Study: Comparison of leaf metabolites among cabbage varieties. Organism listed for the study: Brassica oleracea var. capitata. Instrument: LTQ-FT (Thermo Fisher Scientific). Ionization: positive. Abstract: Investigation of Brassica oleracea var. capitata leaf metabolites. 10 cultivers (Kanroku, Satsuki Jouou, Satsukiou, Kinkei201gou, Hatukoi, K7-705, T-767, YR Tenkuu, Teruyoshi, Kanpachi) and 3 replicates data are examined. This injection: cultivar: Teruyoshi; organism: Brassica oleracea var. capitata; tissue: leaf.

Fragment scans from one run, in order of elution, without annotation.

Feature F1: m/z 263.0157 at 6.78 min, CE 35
134.0955 (4), 148.1822 (6), 217.1748 (13), 226.9846 (29), 228.1059 (9), 245.0394 (100)

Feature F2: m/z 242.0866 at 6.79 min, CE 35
110.1403 (16), 152.1847 (17), 156.1483 (14), 180.1365 (31), 188.9479 (14), 198.1500 (87), 206.8463 (15), 224.0656 (100), 224.9161 (36)

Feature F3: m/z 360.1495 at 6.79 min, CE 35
119.1034 (8), 136.1032 (12), 163.0137 (5), 180.1986 (8), 198.2044 (9), 227.1967 (5), 228.2525 (5), 244.1031 (4), 245.0660 (5), 259.0414 (5), 288.8694 (12), 306.9732 (6), 323.6623 (5), 324.2843 (6), 324.9467 (100), 342.1151 (16), 342.8768 (40)

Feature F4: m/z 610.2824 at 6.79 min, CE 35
195.1193 (16), 236.2986 (8), 365.1990 (11), 366.1989 (5), 368.1869 (11), 397.2707 (98), 398.2984 (24), 436.1656 (12), 448.2103 (100), 449.2141 (28), 577.3007 (24), 578.3079 (9)

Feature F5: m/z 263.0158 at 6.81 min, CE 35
129.9532 (7), 185.2022 (8), 199.1093 (5), 203.1411 (6), 217.2162 (21), 227.1512 (17), 228.0199 (14), 245.0045 (100)

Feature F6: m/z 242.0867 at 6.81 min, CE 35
110.1270 (10), 152.1813 (12), 156.1827 (8), 180.1878 (23), 189.0002 (11), 198.0853 (49), 207.0527 (11), 224.0365 (100), 224.9909 (40)

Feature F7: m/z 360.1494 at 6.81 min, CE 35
119.0135 (17), 136.1095 (33), 180.1178 (8), 198.0337 (8), 288.7952 (11), 324.2512 (18), 325.0083 (100), 341.9710 (5), 342.8279 (49)

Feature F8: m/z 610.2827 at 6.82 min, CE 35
195.2126 (14), 236.1974 (7), 365.2184 (11), 366.2452 (4), 368.1757 (12), 397.2511 (95), 398.2751 (28), 436.1656 (16), 448.2119 (100), 449.2233 (30), 577.3311 (21), 578.3167 (12)

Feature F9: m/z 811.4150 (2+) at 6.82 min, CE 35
665.8961 (6), 666.5626 (7), 680.0863 (43), 680.9650 (8), 722.8210 (15), 727.7235 (5), 736.6350 (100), 737.6042 (14), 788.1184 (16), 793.2064 (6), 801.7535 (5), 1065.5081 (6), 1066.5267 (5), 1164.6298 (14), 1165.6134 (10), 1221.6567 (6)

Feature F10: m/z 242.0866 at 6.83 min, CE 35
152.1949 (5), 156.0626 (6), 180.1339 (11), 189.0837 (13), 198.0784 (25), 206.9705 (10), 224.0348 (100), 224.8913 (40)

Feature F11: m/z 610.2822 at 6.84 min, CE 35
195.1139 (15), 236.2480 (7), 365.2590 (12), 366.3018 (4), 368.2115 (12), 397.2471 (100), 398.3059 (25), 436.2020 (12), 448.2314 (100), 449.2108 (23), 577.3055 (23), 578.3090 (8)

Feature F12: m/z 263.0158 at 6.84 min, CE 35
147.1624 (4), 148.1644 (11), 199.1378 (12), 203.0872 (4), 217.1830 (26), 227.0767 (21), 228.0459 (19), 245.0626 (100), 246.1594 (4)

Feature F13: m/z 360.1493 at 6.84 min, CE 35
119.0663 (25), 136.0849 (43), 163.0733 (6), 180.1080 (9), 198.0229 (11), 226.1178 (12), 227.1768 (11), 231.2338 (5), 244.1925 (7), 288.7285 (9), 306.8941 (7), 324.7817 (100), 342.0904 (11), 342.7539 (32)

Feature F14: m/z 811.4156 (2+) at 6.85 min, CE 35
665.8355 (13), 666.5270 (19), 680.0645 (97), 680.9976 (20), 722.6076 (23), 728.1152 (11), 736.2971 (100), 736.9230 (96), 737.6048 (32), 787.8055 (17), 788.5806 (32), 793.1157 (12), 794.1181 (9), 802.0867 (8), 994.4963 (9), 1065.4856 (14), 1066.5323 (8), 1164.6071 (31), 1165.6256 (24), 1166.6517 (7), 1221.5621 (14), 1222.6082 (10)

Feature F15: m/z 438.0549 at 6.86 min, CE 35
166.1929 (4), 196.2238 (23), 254.0506 (5), 258.2671 (6), 275.7156 (6), 316.7713 (5), 357.9382 (100), 405.2563 (5), 419.2289 (6)

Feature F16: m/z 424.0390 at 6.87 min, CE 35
234.1427 (11), 301.9807 (20), 315.0731 (11), 317.1277 (29), 321.3976 (65), 367.3037 (22), 386.8807 (100), 405.0483 (34), 405.9372 (9), 414.3386 (12)

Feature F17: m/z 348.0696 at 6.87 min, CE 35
136.1354 (100)

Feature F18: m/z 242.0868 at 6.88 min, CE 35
84.9932 (9), 100.0602 (5), 129.1492 (10), 142.1533 (7), 144.1580 (29), 153.1252 (9), 156.1955 (41), 163.2146 (5), 167.2108 (31), 168.1007 (9), 176.1410 (21), 181.1122 (10), 185.1316 (5), 196.2221 (99), 198.2120 (100), 204.1093 (5), 205.0707 (7), 212.1751 (6), 224.9568 (7)

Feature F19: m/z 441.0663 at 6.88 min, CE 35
265.1708 (41), 288.0529 (28), 309.2481 (18), 311.0796 (71), 312.1809 (39), 324.9323 (19), 349.1787 (30), 361.0856 (17), 377.0456 (16), 381.1101 (22), 422.0280 (78), 422.9265 (100)

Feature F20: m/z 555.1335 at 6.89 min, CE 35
196.1900 (30), 275.7137 (5), 357.3483 (23), 358.0516 (100), 474.5104 (51)

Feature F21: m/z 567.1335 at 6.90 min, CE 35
357.9143 (15), 405.0101 (5), 486.8188 (100)

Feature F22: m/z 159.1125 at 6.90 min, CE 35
127.0962 (18), 141.0432 (100), 142.1334 (10)

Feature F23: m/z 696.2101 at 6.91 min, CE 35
397.3529 (51), 486.8569 (100), 566.9199 (20)

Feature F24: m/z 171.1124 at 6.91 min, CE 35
139.0387 (100), 153.0552 (24)

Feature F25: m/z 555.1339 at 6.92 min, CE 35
196.0225 (34), 357.8419 (100), 437.7279 (18), 473.9599 (5)

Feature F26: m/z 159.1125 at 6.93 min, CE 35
113.1487 (5), 127.0133 (5), 131.0312 (5), 141.0631 (100), 142.1638 (7)

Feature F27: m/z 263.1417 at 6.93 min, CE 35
146.0887 (100)

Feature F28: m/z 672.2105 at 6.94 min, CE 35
300.2048 (6), 336.0412 (9), 362.2085 (10), 363.8354 (5), 393.2289 (10), 411.6683 (28), 419.3550 (13), 440.2089 (12), 460.7647 (30), 461.9001 (51), 462.5145 (16), 472.1430 (11), 491.9765 (100), 494.1251 (5), 510.1323 (13), 525.0504 (10), 627.6585 (5), 654.0689 (28)

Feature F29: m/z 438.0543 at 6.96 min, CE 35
176.9105 (9), 198.1307 (8), 210.8495 (10), 213.0803 (14), 257.9420 (9), 262.2296 (7), 275.8821 (18), 291.2837 (16), 292.9740 (100), 299.1243 (8), 309.2690 (29), 321.9612 (9), 327.3998 (7), 338.9645 (24), 345.2590 (9), 353.1890 (8), 358.0693 (47), 374.1454 (10), 392.1580 (31), 393.9140 (28), 410.3717 (12), 420.1421 (44)

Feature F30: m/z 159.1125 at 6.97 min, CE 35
113.1333 (7), 117.1312 (10), 127.1533 (8), 131.1098 (11), 141.1524 (100), 142.1821 (6)

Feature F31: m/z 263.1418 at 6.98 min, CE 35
118.1041 (100), 146.0815 (67)

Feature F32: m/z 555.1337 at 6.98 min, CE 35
196.0584 (27), 284.1685 (5), 308.0675 (13), 357.8171 (100), 375.2550 (6), 378.9320 (21), 418.9673 (13), 437.7402 (52), 443.3541 (4), 447.1087 (20), 464.5264 (11), 475.1218 (14), 509.2010 (17), 523.5145 (11), 533.2496 (60), 538.3976 (11), 546.1858 (5)

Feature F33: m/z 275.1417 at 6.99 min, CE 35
135.0710 (6), 161.1523 (4), 168.1899 (7), 179.1663 (9), 197.1876 (12), 216.1306 (5), 222.0989 (10), 226.9631 (11), 229.2089 (21), 234.1447 (14), 239.1575 (66), 247.1881 (35), 248.9916 (5), 257.2551 (100), 258.1219 (10)

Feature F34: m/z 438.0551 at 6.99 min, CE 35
175.0128 (15), 176.8626 (11), 195.0612 (14), 196.1692 (15), 262.0430 (15), 293.0612 (100), 303.1704 (25), 304.1015 (55), 317.0596 (11), 321.0483 (33), 333.1085 (10), 339.9224 (43), 346.2824 (18), 353.1070 (29), 357.9010 (71), 360.9941 (10), 387.9630 (17), 391.9922 (15), 402.2051 (25), 420.1065 (74), 421.2744 (30), 429.0705 (52)

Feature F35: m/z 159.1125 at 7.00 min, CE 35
117.1595 (8), 127.1383 (6), 131.1248 (12), 138.0766 (6), 141.0748 (100), 142.0997 (11)

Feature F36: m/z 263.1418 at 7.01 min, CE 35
118.1382 (100), 146.0809 (69), 245.0739 (5)

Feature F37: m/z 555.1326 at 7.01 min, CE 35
276.0786 (34), 308.2930 (16), 312.0413 (7), 323.3742 (7), 325.1800 (15), 357.9547 (100), 390.7073 (8), 392.7442 (15), 425.3230 (21), 425.9417 (31), 429.4446 (24), 436.0786 (17), 437.7974 (38), 456.1688 (9), 474.1127 (12), 475.0996 (7), 481.3336 (8), 490.0435 (18), 537.4120 (4), 538.3779 (4)

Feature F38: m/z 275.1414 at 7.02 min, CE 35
130.1415 (100)

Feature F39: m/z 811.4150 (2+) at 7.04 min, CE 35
666.1006 (14), 680.1512 (47), 681.0878 (8), 722.6617 (10), 736.6164 (100), 737.4185 (20), 787.8586 (7), 788.5309 (14), 793.1517 (6), 794.0583 (5), 801.6974 (6), 1065.4666 (9), 1066.4543 (5), 1164.4846 (15), 1165.5261 (10), 1221.5420 (4), 1222.5898 (5)

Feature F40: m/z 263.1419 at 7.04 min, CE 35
118.1184 (100), 146.1226 (66), 245.0435 (6)

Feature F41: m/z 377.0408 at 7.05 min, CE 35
307.9608 (33), 308.9581 (100)

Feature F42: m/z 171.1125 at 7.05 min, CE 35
125.0226 (7), 139.0395 (100), 140.9858 (5), 143.0815 (8), 153.0516 (38), 154.0059 (7)

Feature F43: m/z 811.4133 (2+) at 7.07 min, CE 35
308.2910 (4), 456.1747 (4), 666.1838 (19), 680.0978 (82), 680.9959 (16), 722.6104 (18), 727.7950 (6), 736.3337 (81), 736.9954 (100), 788.1269 (34), 788.9722 (9), 793.2589 (11), 794.0370 (5), 801.7139 (7), 994.4482 (7), 1065.5039 (10), 1066.5814 (7), 1164.5968 (23), 1165.5350 (20), 1166.6055 (5), 1221.5747 (10), 1222.4915 (9)

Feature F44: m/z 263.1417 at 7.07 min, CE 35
146.0929 (100), 216.9952 (5), 226.9695 (5), 228.0358 (8), 245.1268 (17)

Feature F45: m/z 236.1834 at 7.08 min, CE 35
122.0954 (5), 151.1532 (11), 159.1069 (20), 166.2008 (100), 175.9568 (9), 179.2090 (12), 180.1839 (13), 190.1957 (13), 194.2220 (8), 200.2093 (4)

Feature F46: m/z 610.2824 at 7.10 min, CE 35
195.1436 (16), 236.2799 (7), 365.2267 (13), 368.2472 (11), 397.2408 (94), 398.2690 (24), 436.0437 (14), 448.1953 (100), 449.2029 (26), 577.2675 (21), 578.3442 (9)

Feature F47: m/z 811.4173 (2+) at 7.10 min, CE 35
665.8431 (8), 666.4868 (12), 680.1130 (77), 681.0429 (9), 722.6404 (15), 728.0746 (6), 736.3151 (71), 737.0230 (100), 737.8903 (4), 788.1734 (29), 789.0253 (10), 793.2366 (9), 794.0287 (7), 802.0494 (6), 994.4514 (5), 1065.5223 (11), 1066.5168 (5), 1164.5681 (23), 1165.6355 (18), 1166.6249 (6), 1221.6743 (9), 1222.6108 (7)

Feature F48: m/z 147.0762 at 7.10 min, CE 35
130.1052 (100)

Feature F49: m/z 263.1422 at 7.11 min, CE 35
118.0914 (100), 146.1859 (62), 245.1238 (12)

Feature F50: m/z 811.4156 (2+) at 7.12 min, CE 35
666.0587 (14), 680.0961 (46), 680.9845 (12), 722.7042 (15), 736.6816 (100), 737.5258 (15), 788.2004 (17), 789.0217 (7), 793.7592 (6), 1065.5186 (7), 1066.4723 (5), 1164.5325 (12), 1165.6163 (15), 1221.5582 (5), 1222.5696 (7)

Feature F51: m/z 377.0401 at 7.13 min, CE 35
307.9739 (34), 308.9793 (100)

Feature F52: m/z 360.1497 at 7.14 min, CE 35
163.0153 (5), 198.0110 (10), 270.0318 (5), 288.8130 (12), 306.9079 (5), 324.2120 (17), 324.9478 (100), 342.0439 (33), 342.8253 (41)

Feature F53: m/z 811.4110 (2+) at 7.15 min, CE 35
666.1638 (16), 680.0709 (53), 680.9811 (11), 722.3801 (7), 723.0834 (8), 727.6758 (4), 736.5786 (100), 737.4695 (19), 788.1555 (19), 789.0076 (6), 793.2769 (8), 794.0831 (5), 801.7814 (5), 1065.4946 (9), 1066.4839 (5), 1164.5691 (15), 1165.5433 (12), 1221.6077 (7)

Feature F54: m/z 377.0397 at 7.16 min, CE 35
307.9936 (34), 308.9860 (100)

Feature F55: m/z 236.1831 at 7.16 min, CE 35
159.0991 (8), 166.1183 (100), 175.9852 (10), 179.1357 (8), 180.1022 (23), 190.0626 (7), 191.8289 (6), 208.0168 (8), 218.1348 (33), 227.0398 (16)

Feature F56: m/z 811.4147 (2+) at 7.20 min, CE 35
666.1478 (20), 679.8199 (30), 680.5012 (48), 722.6765 (17), 723.4574 (7), 727.4437 (5), 728.1042 (6), 736.3627 (58), 737.0129 (100), 737.9313 (4), 788.1664 (27), 789.0308 (8), 793.2394 (7), 794.1064 (6), 801.7863 (6), 994.4807 (4), 1065.4944 (8), 1066.4193 (7), 1164.5620 (18), 1165.5645 (16), 1221.6208 (6), 1222.5210 (7)

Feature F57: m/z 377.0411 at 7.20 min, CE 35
307.9741 (30), 308.9559 (100)

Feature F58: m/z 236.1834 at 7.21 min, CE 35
129.9207 (7), 151.1418 (16), 158.9161 (13), 166.1786 (100), 176.0744 (6), 180.0944 (6), 190.2191 (35), 191.0788 (6), 208.1049 (9), 212.8699 (11), 218.0265 (22)

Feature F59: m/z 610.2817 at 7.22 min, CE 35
195.1207 (17), 236.1923 (7), 365.2496 (11), 366.2350 (8), 368.2313 (11), 397.2162 (100), 398.2412 (30), 436.1961 (13), 448.2363 (100), 449.2368 (31), 577.2930 (22), 578.3638 (9)

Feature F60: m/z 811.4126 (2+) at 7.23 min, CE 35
666.4348 (11), 679.8167 (17), 680.4567 (40), 722.7339 (14), 728.0991 (5), 736.6666 (100), 737.5480 (17), 788.1602 (18), 788.9573 (4), 793.3022 (7), 1065.5803 (6), 1066.5443 (5), 1164.5352 (14), 1165.6370 (13), 1166.5535 (4), 1221.6244 (7), 1222.5593 (4)
